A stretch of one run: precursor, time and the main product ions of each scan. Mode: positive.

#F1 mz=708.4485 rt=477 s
708.4429 100
283.2695 71
133.0891 16
284.2732 13
705.4316 10
705.9398 8
177.1167 7
89.0619 5
184.0773 5
706.4349 5
481.2700 4
437.2452 4
393.2150 3
525.2990 3
365.1117 3
285.2765 2
287.1550 2
261.1358 2

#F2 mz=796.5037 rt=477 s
796.4963 100
283.2701 61
133.0892 13
284.2728 11
793.9891 9
793.4893 8
89.0631 6
177.1154 5
481.2733 5
794.4934 4
437.2448 4
525.3016 4
393.2167 2
569.3254 2
305.1629 2
285.2751 2
331.1819 2
311.2978 2

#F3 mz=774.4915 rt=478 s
774.4830 100
283.2701 68
284.2735 12
133.0895 12
771.4737 8
771.9794 7
89.0625 5
177.1167 5
481.2716 4
184.0774 4
772.4767 4
525.2987 4
437.2454 3
569.3240 2
393.2195 2
349.1935 2
134.0935 2
305.1642 2

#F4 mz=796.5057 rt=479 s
796.4966 100
283.2699 64
284.2737 14
133.0894 14
793.9904 10
793.4869 9
177.1162 5
89.0625 5
525.3004 4
437.2478 4
481.2700 4
794.4936 4
393.2199 2
349.1933 2
569.3281 2
287.1566 2
794.9920 2
305.1633 2

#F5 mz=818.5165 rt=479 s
818.5104 100
283.2699 63
284.2733 14
133.0890 12
815.5033 8
816.0040 7
177.1162 6
481.2724 5
89.0629 4
525.2999 4
816.5024 4
184.0773 3
437.2442 3
393.2200 3
569.3322 2
349.1908 2
817.0060 2
305.1637 2

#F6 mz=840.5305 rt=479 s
840.5234 100
283.2698 66
133.0889 14
284.2723 13
837.5138 7
838.0197 7
177.1168 6
838.5217 5
481.2733 4
89.0629 4
525.3002 4
569.3276 3
437.2440 3
349.1902 3
393.2181 2
499.3726 2
305.1624 2
331.1801 2

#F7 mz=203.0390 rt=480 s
147.0480 100
203.0398 39
131.0527 21
91.0577 19
159.0482 11
119.0534 10
148.0516 9
103.0570 4
157.0329 3
175.0408 3
132.0570 3
105.0457 2
92.0572 1
65.0427 1

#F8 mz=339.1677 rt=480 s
203.0391 100
147.0480 15
204.0431 11
159.0474 5
131.0524 4
175.0435 2
81.0725 1
148.0529 1

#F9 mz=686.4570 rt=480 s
283.2705 100
284.2724 20
133.0895 17
683.4218 12
683.9226 11
184.0784 9
89.0623 9
684.4250 6
177.1172 4
393.2180 3
481.2724 3
437.2490 3
331.1847 3
155.0765 2
375.2120 2
684.9240 2
239.2424 2
285.2770 2

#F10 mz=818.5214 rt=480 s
818.5130 100
283.2709 76
284.2740 16
133.0896 13
815.5030 9
816.0084 9
177.1165 6
89.0632 6
816.5064 4
481.2739 4
525.3005 4
437.2469 3
393.2220 3
184.0777 3
569.3291 3
817.0078 2
305.1655 2
331.1836 2

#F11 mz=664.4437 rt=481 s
283.2708 100
284.2737 21
133.0901 16
89.0633 10
661.4097 10
661.9096 8
177.1164 5
662.4086 3
155.0754 2
285.2765 2
243.1269 2
239.1577 2
137.0640 2
239.2417 2
662.9116 2
393.2173 2
437.2462 2
199.1017 1

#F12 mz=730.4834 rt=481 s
283.2711 100
284.2751 21
133.0895 17
727.4512 14
727.9545 10
89.0633 9
177.1174 6
728.4558 5
287.1562 3
437.2467 3
481.2748 3
285.2779 3
393.2189 3
155.0749 2
331.1824 2
87.0474 2
728.9551 2
525.3014 2

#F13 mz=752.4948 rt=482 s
283.2711 100
284.2747 19
133.0898 16
749.4656 12
749.9656 10
89.0630 8
177.1176 6
750.4659 4
481.2750 4
525.3052 3
437.2473 3
155.0741 3
287.1554 2
285.2780 2
283.1814 2
175.1017 2
750.9691 2
239.1553 2

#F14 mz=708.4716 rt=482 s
283.2713 100
284.2750 21
133.0896 16
705.4376 11
705.9393 8
89.0631 6
177.1172 5
706.4407 4
285.2780 3
331.1848 2
155.0744 2
706.9415 2
243.1292 2
287.1545 2
137.0626 2
437.2517 2
419.2395 2
184.0778 2

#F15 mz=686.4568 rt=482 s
283.2716 100
284.2742 23
133.0900 15
683.4225 12
683.9260 10
184.0784 8
177.1173 6
89.0633 6
684.4295 4
243.1285 3
285.2765 3
287.1545 3
331.1830 2
137.0636 2
87.0480 2
437.2490 2
131.0741 2
155.0759 2

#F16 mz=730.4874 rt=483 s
283.2723 100
284.2766 21
133.0906 15
727.4538 13
727.9550 9
89.0636 7
177.1185 6
728.4590 5
193.0559 3
285.2794 3
481.2772 3
331.1850 2
287.1579 2
155.0759 2
375.2120 2
437.2485 2
728.9605 2
243.1323 2

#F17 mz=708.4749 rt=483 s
283.2726 100
284.2762 22
133.0907 15
705.4397 12
705.9421 9
89.0638 8
177.1189 6
706.4427 5
285.2787 3
287.1579 3
331.1869 3
243.1317 3
155.0757 2
137.0647 2
437.2505 2
375.2131 2
199.1045 2
239.2446 2

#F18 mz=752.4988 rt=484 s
283.2725 100
284.2757 21
133.0906 15
749.4692 11
749.9707 10
177.1174 7
89.0637 6
750.4719 5
481.2780 2
437.2499 2
287.1587 2
285.2802 2
331.1842 2
311.3053 2
137.0651 2
375.2152 2
243.1306 2
525.3074 2

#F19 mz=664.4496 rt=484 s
283.2726 100
284.2762 20
133.0911 15
661.4136 10
89.0637 8
661.9155 6
177.1186 5
662.4183 4
287.1571 3
155.0752 3
331.1850 3
111.0477 2
199.1031 2
285.2788 2
243.1285 2
419.2411 2
283.1830 2
137.0655 2

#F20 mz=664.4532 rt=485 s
283.2733 100
284.2771 23
133.0913 14
661.4142 11
661.9183 8
89.0639 7
177.1188 4
662.4186 3
287.1610 3
155.0764 3
243.1309 3
331.1866 3
375.2155 2
87.0480 2
437.2508 2
239.2439 2
137.0638 2
111.0498 2

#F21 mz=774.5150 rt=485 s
283.2737 100
284.2771 19
133.0912 14
771.4855 10
771.9854 10
89.0641 7
177.1185 7
772.4883 4
481.2789 3
285.2794 2
437.2537 2
772.9880 2
525.3106 2
419.2419 2
184.0797 2
331.1859 2
287.1591 2
393.2223 2

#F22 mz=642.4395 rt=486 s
283.2731 100
284.2769 22
133.0909 17
639.4026 11
89.0636 8
639.9014 7
177.1199 6
287.1582 4
331.1879 3
640.4042 3
239.2463 3
285.2788 2
243.1330 2
155.0768 2
520.5296 2
111.0491 2
87.0490 2
239.1552 2

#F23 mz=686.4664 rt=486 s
283.2737 100
284.2774 22
133.0911 15
683.4296 11
89.0640 7
683.9327 7
177.1185 5
184.0810 5
684.4328 4
285.2796 3
287.1580 2
155.0758 2
375.2154 2
331.1888 2
243.1324 2
239.2472 2
283.1885 2
134.0945 2

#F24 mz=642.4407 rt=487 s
283.2735 100
284.2770 21
133.0908 14
639.4041 10
89.0644 7
639.9033 6
177.1181 4
640.4052 3
155.0770 3
285.2802 3
287.1599 3
199.1037 3
243.1306 2
239.2448 2
87.0476 2
331.1889 2
137.0653 2
375.2163 2

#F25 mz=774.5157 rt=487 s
283.2737 100
284.2772 22
133.0913 14
771.4861 10
771.9882 8
177.1189 6
89.0638 5
772.4895 4
285.2797 3
481.2805 3
772.9879 2
437.2544 2
375.2155 2
137.0647 2
287.1593 2
331.1875 2
393.2258 2
419.2440 2

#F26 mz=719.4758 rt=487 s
283.2738 100
284.2772 20
133.0908 9
437.2513 5
481.2804 4
393.2241 4
89.0643 4
177.1183 3
349.1948 3
305.1687 3
311.3054 3
499.3758 3
261.1404 3
285.2807 2
525.3078 2
239.2452 2
587.4333 2
543.4056 2

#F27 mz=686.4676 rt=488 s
283.2744 100
284.2781 21
133.0916 13
683.4320 9
683.9335 7
89.0641 6
184.0814 5
177.1196 4
684.4349 3
285.2802 3
287.1605 2
155.0760 2
87.0489 2
331.1889 2
375.2187 2
239.2459 2
137.0656 2
111.0486 1

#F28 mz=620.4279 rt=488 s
283.2743 100
540.0266 24
284.2775 21
133.0914 12
558.0364 10
478.0067 10
617.3892 8
89.0639 6
476.0128 5
393.9865 5
617.8922 5
456.0033 5
413.9936 4
177.1195 4
415.9875 3
331.1880 3
287.1607 3
331.9658 3

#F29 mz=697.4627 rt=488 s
283.2745 100
284.2777 22
133.0909 8
437.2549 5
393.2247 4
89.0628 4
311.3083 3
349.1967 3
481.2802 3
177.1195 3
305.1711 3
217.1133 2
285.2782 2
184.0802 2
261.1436 2
525.3118 2
587.4371 2
543.4105 2

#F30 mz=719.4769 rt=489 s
283.2742 100
284.2783 22
133.0918 12
89.0641 5
437.2496 5
311.3080 4
393.2253 4
481.2841 4
285.2797 3
177.1188 3
305.1690 3
349.1982 3
686.4400 2
239.2461 2
543.4036 2
217.1135 2
525.3088 2
686.9396 2

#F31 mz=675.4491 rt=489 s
283.2742 100
284.2785 22
184.0813 22
133.0912 6
89.0645 5
393.2255 5
437.2529 3
481.2822 3
177.1195 3
217.1141 3
349.1991 3
285.2820 3
305.1678 3
311.3090 2
261.1423 2
239.2469 2
499.3792 2
525.3074 2

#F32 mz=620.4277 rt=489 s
283.2744 100
540.0270 24
284.2775 20
133.0913 12
478.0082 10
617.3887 10
558.0375 9
617.8916 8
89.0641 6
476.0135 6
393.9850 4
413.9949 4
177.1194 4
456.0070 4
618.3936 3
415.9881 3
155.0760 3
541.0303 3

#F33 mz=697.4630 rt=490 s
283.2739 100
284.2783 20
133.0923 8
437.2509 4
177.1186 4
311.3083 4
89.0643 3
481.2786 3
305.1695 3
349.1950 3
393.2270 3
285.2809 3
664.4263 2
261.1419 2
217.1149 2
239.2475 2
631.4713 2
287.1590 1

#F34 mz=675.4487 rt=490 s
283.2743 100
184.0814 27
284.2784 20
133.0915 7
437.2547 3
481.2816 3
393.2244 3
177.1190 3
311.3066 3
89.0641 3
349.1989 3
285.2800 3
261.1425 2
305.1693 2
217.1144 2
239.2450 2
87.0495 2
525.3101 1

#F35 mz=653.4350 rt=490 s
283.2740 100
284.2789 23
133.0905 8
89.0638 4
393.2293 4
437.2511 4
285.2788 4
481.2786 3
261.1406 3
349.1975 3
305.1689 3
239.2447 3
311.3058 2
177.1185 2
525.3127 2
217.1127 2
287.1580 2
95.0906 2

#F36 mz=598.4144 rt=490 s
283.2745 100
284.2782 22
133.0915 13
595.3776 10
595.8768 8
89.0644 8
177.1188 4
596.3796 4
287.1594 4
243.1314 3
155.0759 3
111.0484 3
331.1889 2
239.2494 2
199.1040 2
285.2812 2
95.0905 2
311.3076 2

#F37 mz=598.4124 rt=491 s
283.2738 100
284.2778 20
133.0909 14
595.3736 10
89.0639 8
595.8749 5
596.3798 4
177.1186 4
243.1317 3
287.1602 3
87.0488 3
111.0495 3
155.0737 2
131.0749 2
285.2819 2
331.1860 2
255.2409 2
239.2467 2

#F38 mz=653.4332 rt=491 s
283.2733 100
284.2768 22
133.0909 6
393.2224 4
349.1981 3
437.2526 3
631.4572 3
89.0640 3
481.2798 3
261.1413 3
305.1687 3
285.2796 3
239.2483 2
177.1182 2
331.1853 2
311.3019 2
137.0632 2
363.1780 2

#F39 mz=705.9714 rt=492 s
283.2738 100
284.2774 19
133.0905 11
89.0638 5
177.1184 4
311.3059 4
87.0482 2
285.2801 2
155.0769 2
239.2451 2
243.1320 2
437.2535 2
175.1051 1
349.1949 1
283.1861 1
287.1595 1
331.1860 1
393.2234 1

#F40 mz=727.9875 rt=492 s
283.2736 100
284.2766 19
133.0909 13
177.1186 5
89.0640 4
311.3056 3
305.1664 2
481.2756 2
437.2506 2
287.1567 2
285.2803 2
349.1980 2
393.2215 2
675.4874 2
525.3097 2
419.2432 1
239.2458 1
111.0481 1

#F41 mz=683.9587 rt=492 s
283.2734 100
284.2769 18
133.0911 10
89.0640 5
177.1184 3
285.2820 2
393.2232 2
239.2457 2
155.0739 2
87.0487 2
184.0788 2
261.1419 1
349.1949 1
675.4863 1
481.2796 1
437.2517 1
131.0736 1
175.1013 1

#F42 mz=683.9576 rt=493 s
283.2732 100
284.2768 18
133.0908 9
89.0641 6
177.1180 4
481.2827 2
184.0806 2
155.0758 2
437.2523 2
393.2214 1
285.2836 1
95.0902 1
239.2451 1
311.3056 1
87.0474 1
331.1864 1
243.1318 1
111.0492 1

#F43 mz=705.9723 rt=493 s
283.2729 100
284.2761 19
133.0907 13
89.0637 6
311.3055 5
177.1182 5
437.2519 2
481.2775 2
285.2770 2
243.1320 2
87.0480 2
393.2254 1
675.4828 1
312.3099 1
349.1968 1
184.0808 1
283.1865 1
137.0640 1

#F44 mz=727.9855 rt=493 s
283.2728 100
284.2763 20
133.0904 10
311.3042 5
89.0640 5
177.1175 3
349.1954 3
437.2530 3
525.3077 3
481.2806 3
393.2237 2
285.2784 2
261.1406 2
305.1673 2
287.1585 2
719.5151 2
87.0482 2
283.1861 1

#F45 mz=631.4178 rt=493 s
283.2734 100
284.2765 17
133.0912 7
437.2560 4
393.2194 4
89.0636 4
177.1164 4
311.3029 4
598.8847 3
481.2832 3
305.1687 2
239.2425 2
285.2790 2
543.4088 2
87.0486 2
109.1060 2
349.1942 2
111.0490 2

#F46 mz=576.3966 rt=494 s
283.2736 100
284.2772 17
133.0913 13
573.3595 9
573.8607 9
574.3668 7
89.0635 6
177.1164 4
87.0489 4
155.0785 4
574.8640 4
311.3077 4
111.0472 3
243.1319 3
331.1814 3
239.2434 3
287.1570 2
285.2808 2

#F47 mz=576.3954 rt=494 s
283.2729 100
284.2773 19
133.0913 12
573.3578 9
574.3624 8
89.0618 5
573.8546 5
311.3036 5
155.0766 4
574.8691 3
95.0903 3
177.1198 2
87.0486 2
239.2440 2
331.1854 2
312.3036 2
285.2796 2
243.1297 2

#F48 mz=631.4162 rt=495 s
283.2730 100
284.2769 24
133.0913 6
598.3789 5
89.0628 4
311.3052 4
488.5015 4
261.1426 3
349.1974 3
393.2221 3
177.1194 3
285.2816 3
544.4014 2
481.2805 2
437.2466 2
627.8982 2
629.3989 2
305.1652 2

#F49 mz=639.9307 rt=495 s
283.2727 100
284.2762 18
133.0911 11
89.0638 4
177.1186 3
285.2771 2
502.5135 2
111.0482 2
239.2463 2
349.1945 2
481.2791 1
331.1881 1
283.1879 1
239.1562 1
155.0761 1
175.0987 1
137.0652 1
437.2505 1

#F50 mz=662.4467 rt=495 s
283.2725 100
284.2762 18
133.0906 10
89.0637 4
177.1188 3
311.3045 3
437.2499 2
285.2792 2
283.2126 2
349.1972 1
481.2817 1
393.2194 1
239.2476 1
137.0661 1
239.1588 1
111.0471 1
155.0732 1
199.1040 1

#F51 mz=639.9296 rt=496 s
283.2720 100
284.2750 15
133.0903 8
89.0639 6
502.5159 3
177.1177 3
285.2805 3
311.3042 2
111.0484 2
305.1673 2
520.5308 2
131.0766 1
87.0475 1
155.0753 1
261.1362 1
437.2505 1
123.1186 1
375.2115 1

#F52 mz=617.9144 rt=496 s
283.2719 100
540.0248 44
478.0065 21
284.2757 16
558.0334 15
393.9844 11
476.0094 10
456.0027 10
413.9889 8
89.0634 7
415.9830 6
133.0896 6
331.9653 4
285.2803 4
287.9566 3
458.0032 3
541.0247 3
177.1183 3

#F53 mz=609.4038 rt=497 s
283.2723 100
284.2747 24
606.7186 8
547.2521 8
606.3947 8
133.0903 6
311.3052 6
393.2211 5
261.1477 4
177.1188 4
481.2748 3
605.8869 3
576.3732 3
577.8704 3
607.0527 3
525.3067 3

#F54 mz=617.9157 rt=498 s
283.2718 100
540.0227 83
558.0337 30
478.0053 29
476.0089 22
456.0082 14
393.9819 14
415.9882 12
413.9880 11
133.0908 11
284.2760 11
289.9551 8
351.9693 7
331.9627 6
541.0225 5
458.0027 5
311.3047 4
353.9637 4

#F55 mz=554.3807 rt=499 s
283.2726 100
184.0793 75
552.4190 30
284.2763 22
311.3049 17
104.1103 16
551.3488 13
133.0927 11
471.3789 9
95.0914 8
534.4090 7
99.0483 6

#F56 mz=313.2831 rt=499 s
313.2834 100
95.0889 28
257.2551 19
109.1053 17
103.0773 10
81.0733 8
71.0903 8
97.1043 8
239.2470 7
85.1044 6
256.2682 6
275.2648 6
83.0888 5
149.1372 5
258.2578 5
121.1030 4
111.0828 4
145.1253 4

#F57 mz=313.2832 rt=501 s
313.2834 100
95.0892 45
109.1049 30
257.2556 22
81.0737 20
103.0783 17
85.1049 16
239.2455 11
97.1062 10
83.0880 9
89.0634 7
71.0891 7
275.2681 6
67.0575 6
121.1061 5
123.1206 5
117.0955 4
149.1373 4

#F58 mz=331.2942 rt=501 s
95.0889 100
109.1051 74
85.1040 48
313.2842 42
239.2454 41
81.0731 34
123.1206 28
71.0894 24
257.2567 22
97.1050 17
137.1344 17
93.0743 13
83.0890 13
240.2492 7
179.1853 6
96.0930 6
314.2877 6
69.0746 6

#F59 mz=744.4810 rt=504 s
744.4781 100
311.3048 33
133.0897 7
312.3054 5
184.0800 5
89.0636 4
283.2724 4
437.2446 4
603.5544 3
741.4685 3
553.2225 3
415.2477 3
525.3054 2
387.2553 2
393.2279 2
331.2238 2
481.2838 2
261.1424 2

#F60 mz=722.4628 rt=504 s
722.4628 100
311.3047 41
312.3086 11
89.0631 5
133.0901 5
283.0271 4
349.1941 3
283.2722 3
481.2756 2
313.3115 2
393.2209 2
353.2405 2
305.1660 2
437.2495 2
177.1169 2
391.2888 2
261.1374 2
525.3044 2

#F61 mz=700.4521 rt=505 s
700.4481 100
311.3033 45
439.3912 23
184.0780 12
312.3041 8
367.2570 6
440.3979 5
133.0886 5
685.5265 5
393.2213 4
177.1188 4
437.2476 3
283.2714 3
183.1797 3
349.1931 3
481.2732 3
373.2520 3
353.2774 3

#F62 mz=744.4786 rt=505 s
744.4778 100
311.3034 34
415.2470 8
80.9514 8
312.3081 8
353.2761 7
331.2266 7
184.0810 7
283.2704 5
707.5089 5
600.5252 4
177.1185 3
525.2985 3
437.2466 3
89.0629 3
133.0895 3
569.3323 3
313.3029 3

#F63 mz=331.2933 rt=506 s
95.0884 100
313.2821 58
109.1052 57
239.2435 51
85.1043 38
81.0734 35
257.2544 26
123.1212 21
71.0893 17
137.1363 16
83.0889 15
97.1045 13
221.2314 12
314.2860 11
151.1523 10
67.0581 8
96.0929 8
240.2470 7

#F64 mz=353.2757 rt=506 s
353.2760 100
131.0056 16
331.2233 16
223.0542 15
332.2296 12
149.0129 11
313.2168 10
314.2162 9
167.0269 8
295.1978 5
350.2410 5
132.0103 4
112.0314 4
100.9922 4
333.2339 4

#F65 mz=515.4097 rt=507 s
350.2664 100
231.1485 48
331.2238 46
350.7693 41
387.2515 27
223.0546 22
112.0318 19
313.2129 18
149.0160 14
351.2699 13
131.0050 10
405.2643 8
313.2813 8
295.2043 7
240.1595 7
388.2537 6
332.2270 6
121.0357 5

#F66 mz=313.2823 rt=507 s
313.2816 100
95.0890 34
109.1050 18
257.2540 18
85.1045 16
71.0884 9
81.0732 9
83.0887 8
97.1034 7
123.1208 6
275.2647 6
117.0945 5
239.2445 5
103.0785 5
149.1362 5
258.2568 4
89.0618 4
137.1356 4

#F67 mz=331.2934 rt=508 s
95.0888 100
109.1046 62
313.2827 47
85.1042 41
239.2435 37
81.0732 35
123.1207 30
257.2537 23
83.0889 22
71.0893 17
97.1047 13
137.1358 12
221.2318 8
96.0922 7
151.1519 7
314.2847 6
67.0577 6
275.2654 5

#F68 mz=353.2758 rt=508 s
353.2747 100
331.2271 21
149.0162 15
332.2264 12
314.2169 9
112.0332 8
131.0024 8
167.0282 7
223.0535 7
313.2177 4

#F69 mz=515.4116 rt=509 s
350.2676 100
231.1494 50
350.7704 44
331.2261 43
387.2510 43
223.0570 38
112.0322 26
313.2161 23
332.2324 18
131.0061 18
149.0156 16
405.2642 12
295.1998 11
240.1515 11
351.2753 11
167.0258 7
388.2562 7
349.2361 7

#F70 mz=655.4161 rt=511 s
655.4154 100
283.2720 33
284.2755 7
311.3048 7
133.0901 3
312.3043 2
89.0639 1
177.1174 1
99.0484 1
652.4105 1
481.2762 1
435.2338 1
285.2742 1
437.2530 1
523.2879 1
567.3116 1
479.2627 1
155.0739 1

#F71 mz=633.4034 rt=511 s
633.4017 100
283.2717 30
284.2758 7
311.3042 4
133.0909 2
89.0632 1
312.3084 1
437.2489 1
481.2770 1
285.2780 1
479.2611 1
177.1179 1
435.2390 1
567.3152 1
393.2196 1
630.3940 1
631.4028 1
569.3320 1

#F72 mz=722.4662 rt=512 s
722.4632 100
311.3042 58
312.3082 10
133.0914 9
719.4592 5
89.0633 4
177.1178 4
283.0270 4
719.9621 3
184.0799 3
305.1652 3
437.2490 3
720.4594 3
583.5277 2
481.2792 2
137.0661 2
287.1584 2
393.2214 2

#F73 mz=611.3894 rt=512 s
611.3884 100
283.2726 28
284.2760 7
311.3036 2
133.0905 1
89.0638 1
285.2775 1
479.2595 1
608.3807 1
312.3077 1
99.0493 1
435.2331 1
177.1179 1

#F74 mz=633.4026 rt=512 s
633.4020 100
283.2724 29
311.3049 8
284.2762 6
89.0629 2
133.0908 2
481.2766 2
312.3094 1
479.2635 1
630.3907 1
630.8868 1
631.4031 1
285.2819 1
349.1969 1
437.2475 1
569.3355 1
95.0916 1
435.2291 1

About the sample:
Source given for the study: food metagenome
MS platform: maXis
Study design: Grain, plant, animal-feed and complex food samples from the Global FoodOmics project were profiled by untargeted LC-MS/MS. The design is a survey of many different foods with no intervention.
Sample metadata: food description: coconut vanilla panna cotta; extract: ethanol; method: C18 RP-UHPLC, positive mode LC-MS/MS, Bruker maXis Impact
Study: GFOP - Food - Plate22 grain complex
